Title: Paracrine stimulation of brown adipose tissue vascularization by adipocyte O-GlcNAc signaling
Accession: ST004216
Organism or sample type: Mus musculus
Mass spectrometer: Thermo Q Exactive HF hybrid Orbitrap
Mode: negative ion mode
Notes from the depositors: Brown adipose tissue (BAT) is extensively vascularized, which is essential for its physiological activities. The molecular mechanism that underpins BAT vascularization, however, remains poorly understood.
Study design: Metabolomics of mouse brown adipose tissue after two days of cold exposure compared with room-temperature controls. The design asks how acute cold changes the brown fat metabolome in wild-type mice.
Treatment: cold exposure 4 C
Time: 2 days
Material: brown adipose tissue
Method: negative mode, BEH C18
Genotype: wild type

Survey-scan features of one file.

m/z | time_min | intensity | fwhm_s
316.0436 | 0.60 | 6.4e4 | 2
404.0505 | 0.60 | 5.5e4 | 2
168.9908 | 0.61 | 3.3e5 | 4
489.0412 | 0.61 | 3.3e5 | 3
231.0274 | 0.61 | 3.1e5 | 3
230.9909 | 0.61 | 2.1e5 | 3
258.7394 | 0.61 | 1.8e5 | 2
271.1044 | 0.61 | 1.7e5 | 3
191.1978 | 0.61 | 1.5e5 | 5
260.0885 | 0.61 | 1.5e5 | 3
203.0673 | 0.61 | 1.4e5 | 3
259.3035 | 0.61 | 1.0e5 | 2
533.0669 | 0.61 | 9.8e4 | 2
262.0024 | 0.61 | 9.5e4 | 2
349.0540 | 0.61 | 7.7e4 | 3
554.1232 | 0.61 | 6.8e4 | 2
97.9594 | 0.61 | 5.9e4 | 3
236.0232 | 0.61 | 5.7e4 | 3
709.1243 | 0.62 | 3.2e5 | 2
230.0069 | 0.62 | 3.2e5 | 3
258.0382 | 0.62 | 3.0e5 | 3
344.0056 | 0.62 | 2.8e5 | 3
199.0012 | 0.62 | 2.7e5 | 4
462.0665 | 0.62 | 2.6e5 | 3
378.0123 | 0.62 | 2.6e5 | 2
668.0417 | 0.62 | 2.5e5 | 3
178.9403 | 0.62 | 2.2e5 | 2
201.0169 | 0.62 | 1.9e5 | 3
72.9931 | 0.62 | 1.9e5 | 5
237.9886 | 0.62 | 1.7e5 | 2
333.5166 | 0.62 | 1.5e5 | 3
265.9972 | 0.62 | 1.5e5 | 2
213.0039 | 0.62 | 1.5e5 | 3
698.0535 | 0.62 | 1.4e5 | 2
138.9802 | 0.62 | 1.4e5 | 3
239.0341 | 0.62 | 1.3e5 | 3
368.0516 | 0.62 | 1.2e5 | 2
190.0180 | 0.62 | 1.2e5 | 2
268.9831 | 0.62 | 1.1e5 | 2
402.9947 | 0.62 | 1.1e5 | 2
371.0150 | 0.62 | 9.8e4 | 2
217.0829 | 0.62 | 8.9e4 | 3
133.4394 | 0.62 | 8.1e4 | 4
219.0621 | 0.62 | 8.1e4 | 2
189.0518 | 0.62 | 7.8e4 | 3
96.7062 | 0.62 | 7.3e4 | 2
422.0700 | 0.62 | 7.1e4 | 2
247.0933 | 0.62 | 7.0e4 | 2
170.0459 | 0.62 | 6.0e4 | 3
291.0830 | 0.62 | 3.4e5 | 2
105.0193 | 0.62 | 3.2e5 | 3
191.0157 | 0.62 | 3.2e5 | 5
185.0126 | 0.62 | 2.8e5 | 2
306.0762 | 0.62 | 2.7e5 | 2
230.5296 | 0.62 | 2.5e5 | 3
253.0497 | 0.62 | 2.4e5 | 3
314.0185 | 0.62 | 2.2e5 | 3
306.0512 | 0.62 | 2.2e5 | 2
213.0169 | 0.62 | 1.8e5 | 2
233.0776 | 0.62 | 1.7e5 | 3
243.0272 | 0.62 | 1.6e5 | 3
114.0197 | 0.62 | 1.5e5 | 5
144.0667 | 0.62 | 1.5e5 | 4
272.0538 | 0.62 | 1.4e5 | 3
308.9781 | 0.62 | 1.4e5 | 4
313.0440 | 0.62 | 1.3e5 | 2
132.5913 | 0.62 | 1.1e5 | 2
348.5220 | 0.62 | 9.7e4 | 3
304.0606 | 0.62 | 8.3e4 | 3
306.0665 | 0.62 | 7.9e4 | 2
154.9987 | 0.62 | 7.8e4 | 10
97.2340 | 0.62 | 6.1e4 | 2
298.0237 | 0.62 | 5.8e4 | 2
186.9651 | 0.62 | 3.5e4 | 3
303.0323 | 0.63 | 3.3e5 | 3
736.1610 | 0.63 | 3.1e5 | 2
308.0984 | 0.63 | 3.1e5 | 3
223.9799 | 0.63 | 3.1e5 | 2
414.1296 | 0.63 | 2.9e5 | 2
199.8049 | 0.63 | 2.7e5 | 2
176.0565 | 0.63 | 2.1e5 | 3
283.0603 | 0.63 | 1.9e5 | 3
73.0294 | 0.63 | 1.7e5 | 4
160.8422 | 0.63 | 1.7e5 | 3
161.0568 | 0.63 | 1.5e5 | 4
162.8392 | 0.63 | 1.4e5 | 2
310.0711 | 0.63 | 1.1e5 | 3
533.1048 | 0.63 | 1.1e5 | 2
243.0983 | 0.63 | 8.6e4 | 3
363.0338 | 0.63 | 5.5e4 | 3
163.0248 | 0.63 | 4.7e4 | 5
254.0334 | 0.63 | 4.1e4 | 5
354.0722 | 0.64 | 3.6e5 | 2
152.9959 | 0.64 | 2.9e5 | 3
501.0454 | 0.64 | 2.8e5 | 3
190.0721 | 0.64 | 2.1e5 | 3
202.0720 | 0.64 | 2.1e5 | 4
294.0690 | 0.64 | 1.9e5 | 2
250.0209 | 0.64 | 1.7e5 | 4
94.9808 | 0.64 | 1.3e5 | 3
